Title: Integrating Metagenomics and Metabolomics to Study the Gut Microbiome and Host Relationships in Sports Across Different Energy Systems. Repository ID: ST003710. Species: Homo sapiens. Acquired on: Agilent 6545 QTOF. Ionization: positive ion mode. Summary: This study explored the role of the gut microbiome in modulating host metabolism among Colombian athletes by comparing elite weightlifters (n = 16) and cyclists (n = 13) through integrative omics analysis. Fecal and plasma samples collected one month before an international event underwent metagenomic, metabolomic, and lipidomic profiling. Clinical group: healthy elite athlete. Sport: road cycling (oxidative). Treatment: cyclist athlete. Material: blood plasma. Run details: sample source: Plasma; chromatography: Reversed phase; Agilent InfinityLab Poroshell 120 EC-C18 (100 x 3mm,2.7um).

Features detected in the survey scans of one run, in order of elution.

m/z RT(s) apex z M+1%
111.117 905 5.6e3 - -
69.070 905 4.8e3 - -
279.232 905 4.4e3 - -
85.101 905 4.3e3 - -
599.465 905 3.7e3 - -
690.535 905 3.3e3 - -
578.419 905 3.0e3 1 54
487.340 905 2.9e3 - -
561.488 905 2.4e3 - -
277.217 905 2.2e3 - -
507.367 905 2.0e3 - -
425.364 905 1.8e3 - -
589.444 905 1.8e3 - -
545.390 905 1.8e3 - -
575.393 905 1.6e3 - -
573.449 905 1.5e3 - -
485.354 905 1.2e3 - -
354.337 906 5.6e3 - -
533.382 906 5.2e3 - -
552.484 906 4.4e3 1 41
337.311 906 3.8e3 - -
337.330 906 3.7e3 - -
395.363 906 3.5e3 - -
503.409 906 3.0e3 - -
212.201 906 3.0e3 - -
515.373 906 2.8e3 - -
338.377 906 2.2e3 - -
506.361 906 1.9e3 - -
177.113 906 1.8e3 - -
55.055 906 1.8e3 - -
297.242 906 1.6e3 - -
730.574 906 1.6e3 - -
281.248 907 5.6e3 - -
559.473 907 3.5e3 - -
706.539 907 2.7e3 1 70
543.403 907 2.5e3 - -
774.639 907 2.5e3 - -
579.498 907 2.5e3 - -
601.482 907 2.3e3 - -
628.376 907 2.1e3 - -
129.019 907 1.9e3 - -
848.603 907 1.7e3 - -
149.036 907 1.7e3 - -
339.163 908 7.7e3 - -
807.630 908 7.6e3 - -
778.537 908 6.5e3 1 50
764.559 908 5.0e3 1 51
814.571 908 4.7e3 1 42
835.662 908 4.6e3 - -
263.237 908 4.5e3 - -
584.475 908 4.5e3 - -
577.483 908 4.0e3 1 51
449.363 908 3.0e3 - -
778.575 908 2.6e3 - -
536.400 908 2.6e3 - -
776.523 908 2.6e3 - -
852.554 908 2.1e3 - -
575.467 908 2.0e3 - -
770.512 908 1.9e3 - -
133.101 908 1.8e3 - -
824.612 908 1.7e3 - -
859.600 908 1.7e3 - -
746.514 908 1.7e3 - -
802.574 908 1.7e3 - -
740.560 908 1.7e3 - -
468.386 908 1.6e3 - -
846.635 908 1.4e3 - -
846.541 909 5.5e3 1 59
754.573 909 5.4e3 1 54
337.201 909 4.9e3 - -
849.559 909 4.5e3 - -
753.585 909 3.6e3 - -
463.341 909 3.3e3 - -
147.080 909 3.3e3 - -
816.633 909 2.9e3 - -
816.646 909 2.5e3 - -
789.563 909 2.4e3 - -
802.539 909 2.3e3 - -
678.508 909 2.3e3 - -
860.613 909 2.3e3 - -
537.414 909 2.1e3 - -
764.599 909 2.0e3 - -
789.676 909 1.9e3 - -
776.612 909 1.7e3 - -
774.565 910 6.6e3 1 66
774.598 910 5.6e3 - -
733.611 910 5.1e3 1 58
797.589 910 4.9e3 - -
347.280 910 4.4e3 - -
872.550 910 2.2e3 - -
298.367 910 2.1e3 - -
779.603 910 2.0e3 - -
823.596 910 1.7e3 - -
849.631 910 1.6e3 - -
755.620 910 1.5e3 - -
352.335 910 1.5e3 - -
844.618 910 1.5e3 - -
114.091 910 1.5e3 - -
850.606 910 1.4e3 - -
540.447 911 5.3e3 1 36
319.299 911 3.2e3 - -
195.123 911 2.3e3 - -
364.308 911 2.1e3 - -
774.655 911 1.9e3 - -
508.458 912 4.0e3 - -
912.524 912 2.1e3 - -
803.541 912 1.7e3 - -
748.610 912 1.6e3 - -
748.527 912 1.5e3 - -
911.518 912 1.3e3 - -
716.559 913 4.2e3 1 74
283.263 913 2.0e3 - -
931.498 913 2.0e3 - -
887.518 913 1.7e3 - -
122.054 913 1.6e3 - -
496.422 914 4.3e3 - -
224.128 914 2.2e3 - -
889.527 914 2.2e3 - -
536.166 914 1.8e3 - -
885.505 914 1.5e3 - -
817.643 914 1.4e3 - -
924.485 914 1.4e3 - -
343.285 914 1.3e3 - -
830.693 914 1.2e3 - -
826.486 915 4.5e3 - -
541.404 915 2.0e3 - -
158.154 915 1.7e3 - -
150.026 915 1.7e3 - -
922.469 915 1.5e3 - -
735.574 916 7.0e3 - -
464.432 916 2.7e3 - -
121.063 916 2.1e3 - -
615.459 916 1.8e3 - -
803.507 916 1.7e3 - -
475.377 916 1.5e3 - -
84.946 916 1.5e3 - -
923.485 916 1.4e3 - -
141.113 916 1.4e3 - -
946.472 916 1.3e3 - -
672.528 917 4.2e3 - -
717.589 917 3.5e3 - -
539.431 917 2.3e3 - -
447.405 917 2.0e3 - -
898.465 917 1.8e3 - -
837.671 917 1.2e3 - -
825.483 918 8.5e3 - -
600.483 918 6.0e3 - -
535.398 918 3.5e3 - -
561.413 918 2.7e3 - -
886.508 918 2.5e3 - -
890.521 918 2.4e3 - -
720.555 918 2.0e3 - -
279.094 918 2.0e3 - -
748.582 918 1.7e3 - -
757.621 919 8.2e3 - -
835.661 919 4.5e3 - -
403.378 919 2.6e3 - -
755.578 919 2.5e3 - -
827.487 919 2.5e3 - -
371.244 919 2.0e3 - -
700.527 919 2.0e3 - -
263.237 919 2.0e3 - -
816.701 919 1.7e3 - -
533.458 919 1.6e3 - -
866.500 919 1.5e3 - -
791.635 919 1.5e3 - -
580.501 919 1.3e3 - -
741.593 919 1.3e3 - -
628.503 920 4.0e3 - -
734.613 920 3.8e3 - -
813.546 920 2.6e3 - -
512.417 920 1.6e3 - -
656.495 920 1.6e3 - -
800.581 920 1.5e3 - -
905.426 920 1.3e3 - -
737.576 920 1.2e3 - -
805.502 921 3.4e3 - -
730.590 921 2.0e3 - -
547.403 921 1.9e3 - -
352.340 921 1.8e3 - -
506.361 921 1.8e3 - -
850.666 921 1.7e3 - -
817.623 921 1.5e3 - -
584.475 922 6.3e3 1 32
774.566 922 4.9e3 - -
264.269 922 4.3e3 - -
785.491 922 2.0e3 - -
864.503 922 2.0e3 - -
824.505 922 1.9e3 - -
850.594 922 1.5e3 - -
922.140 922 1.5e3 - -
732.035 922 1.4e3 - -
801.617 922 1.3e3 - -
774.590 923 6.1e3 - -
822.597 923 3.2e3 - -
381.206 923 3.2e3 - -
795.470 923 2.3e3 - -
177.112 923 2.0e3 - -
739.573 923 1.3e3 - -
821.623 924 4.6e3 - -
803.494 924 2.9e3 - -
824.473 924 2.8e3 - -
743.538 924 2.8e3 - -
753.561 924 2.7e3 - -
841.458 924 2.1e3 - -
774.656 924 1.7e3 - -
841.492 924 1.3e3 - -
493.388 924 1.2e3 - -
540.448 925 7.8e3 1 32
441.322 925 1.3e3 - -
837.672 925 1.3e3 - -
730.537 926 2.7e3 - -
801.682 926 2.1e3 - -
773.548 926 2.1e3 - -
536.406 926 2.0e3 - -
746.658 926 1.6e3 - -
740.564 926 1.6e3 - -
87.936 926 1.5e3 - -
803.539 927 1.9e3 - -
772.038 927 1.7e3 - -
496.421 928 8.0e3 1 23
739.516 928 6.1e3 1 55
766.533 928 5.1e3 1 46
753.577 928 2.7e3 - -
104.107 928 1.9e3 - -
822.489 928 1.5e3 - -
770.708 928 1.3e3 - -
779.595 928 1.3e3 - -
114.091 928 1.3e3 - -
125.000 929 6.7e3 - -
823.469 929 4.8e3 - -
830.617 929 2.6e3 - -
304.318 929 2.1e3 - -
721.591 929 2.0e3 - -
731.025 929 1.7e3 - -
844.621 929 1.6e3 - -
739.561 929 1.5e3 - -
587.456 929 1.3e3 - -
820.587 930 7.7e3 - -
452.395 930 6.2e3 1 35
435.369 930 2.9e3 - -
633.496 930 2.1e3 1 64
740.556 930 1.9e3 - -
850.605 930 1.7e3 - -
855.582 930 1.5e3 - -
391.343 931 8.6e3 - -
223.064 931 6.8e3 - -
742.537 931 5.5e3 - -
355.070 931 5.4e3 - -
554.176 931 4.7e3 - -
408.369 931 2.3e3 - -
863.504 931 2.0e3 - -
519.140 931 1.6e3 - -
533.457 931 1.3e3 - -
347.316 932 4.9e3 - -
262.254 932 2.7e3 - -
829.612 932 2.5e3 - -
62.929 932 2.4e3 - -
730.573 932 2.0e3 - -
757.672 932 1.9e3 - -
393.322 932 1.5e3 - -
762.714 932 1.4e3 - -
752.595 932 1.4e3 - -
184.087 933 5.6e3 - -
538.423 933 4.5e3 - -
282.222 933 4.1e3 - -
107.086 933 3.4e3 - -
719.577 933 3.4e3 - -
823.509 933 2.9e3 - -
539.430 933 2.6e3 - -
736.577 933 2.6e3 - -
123.117 933 1.9e3 - -
719.536 933 1.8e3 - -
716.518 933 1.6e3 - -
773.040 933 1.5e3 - -
769.675 933 1.3e3 - -
741.532 934 8.2e3 - -
468.422 934 5.8e3 - -
80.940 934 2.9e3 - -
764.597 934 2.0e3 - -
501.395 935 2.5e3 - -
562.421 935 1.9e3 - -
767.478 935 1.5e3 - -
64.927 935 1.5e3 - -
776.611 935 1.3e3 - -
859.601 935 1.2e3 - -
556.442 935 1.2e3 - -
223.064 936 7.0e3 - -
281.051 936 3.7e3 - -
405.373 936 2.4e3 - -
675.589 936 1.8e3 - -
139.112 936 1.7e3 - -
840.640 936 1.6e3 - -
355.070 937 5.5e3 - -
298.365 937 2.6e3 - -
149.045 937 1.3e3 - -
848.603 937 1.3e3 - -
521.421 938 6.8e3 1 43
928.480 938 2.5e3 - -
399.251 938 1.5e3 - -
431.387 939 2.8e3 - -
816.624 939 2.3e3 - -
743.537 939 2.2e3 - -
824.610 939 2.1e3 - -
771.527 939 1.7e3 - -
875.651 939 1.7e3 - -
794.713 939 1.7e3 - -
758.026 939 1.5e3 - -
779.606 939 1.5e3 - -
887.516 939 1.4e3 - -
850.666 939 1.3e3 - -
772.542 940 2.3e3 - -
813.043 940 1.9e3 - -
864.494 940 1.8e3 - -
748.610 940 1.7e3 - -
82.938 940 1.5e3 - -
846.635 940 1.5e3 - -
608.466 940 1.2e3 - -
185.078 941 4.3e3 - -
224.128 941 1.5e3 - -
812.736 942 2.8e3 - -
753.588 942 2.6e3 - -
469.421 942 2.3e3 - -
741.595 942 1.4e3 - -
862.502 943 3.2e3 - -
748.597 943 1.9e3 - -
794.729 943 1.5e3 - -
773.041 943 1.5e3 - -
878.484 943 1.4e3 - -
430.384 944 5.6e3 - -
861.502 944 3.6e3 - -
59.049 944 3.4e3 - -
550.630 944 2.0e3 - -
776.570 944 2.0e3 - -
765.567 944 1.9e3 - -
700.572 944 1.8e3 - -
722.552 944 1.8e3 - -
770.517 944 1.5e3 - -
564.440 945 4.2e3 1 34
864.512 945 2.7e3 - -
774.651 945 2.3e3 - -
960.421 945 1.6e3 - -
821.589 946 3.9e3 - -
885.508 946 1.6e3 - -
349.295 946 1.2e3 - -
707.588 947 2.8e3 - -
107.086 947 2.6e3 - -
726.611 947 2.4e3 - -
121.028 947 2.0e3 - -
119.086 947 1.7e3 - -
755.582 947 1.6e3 - -
755.574 948 1.9e3 - -
800.039 948 1.5e3 - -
912.528 948 1.4e3 - -
815.577 948 1.3e3 - -
745.672 948 1.2e3 - -
415.358 949 6.3e3 - -
491.371 949 6.1e3 - -
451.379 949 5.0e3 - -
962.420 949 1.4e3 - -
379.285 950 4.1e3 - -
405.373 950 2.9e3 - -
608.466 950 1.9e3 - -
105.070 950 1.6e3 - -
512.414 950 1.4e3 - -
410.348 950 1.3e3 - -
753.561 951 3.2e3 - -
135.117 951 2.6e3 - -
929.482 951 1.7e3 - -
706.539 951 1.4e3 - -
846.641 951 1.4e3 - -
69.070 952 2.2e3 - -
298.380 952 1.9e3 - -
536.166 952 1.6e3 - -
835.705 952 1.5e3 - -
772.042 952 1.3e3 - -
422.304 953 6.6e3 - -
184.170 953 3.4e3 - -
391.357 953 3.3e3 - -
789.674 953 3.2e3 1 39
156.138 953 2.4e3 - -
226.217 954 3.2e3 - -
845.528 954 3.1e3 - -
805.614 954 2.8e3 - -
799.635 954 2.3e3 - -
844.616 954 2.1e3 - -
619.492 954 2.0e3 - -
149.036 954 1.7e3 - -
354.194 955 7.7e3 - -
313.168 955 7.2e3 - -
766.535 955 6.6e3 - -
814.572 955 6.0e3 - -
395.221 955 5.2e3 - -
315.162 955 3.0e3 - -
754.575 955 2.9e3 - -
1070.732 955 2.7e3 - -
817.624 955 2.2e3 - -
750.576 955 2.0e3 - -
139.112 955 1.8e3 - -
697.527 955 1.3e3 - -
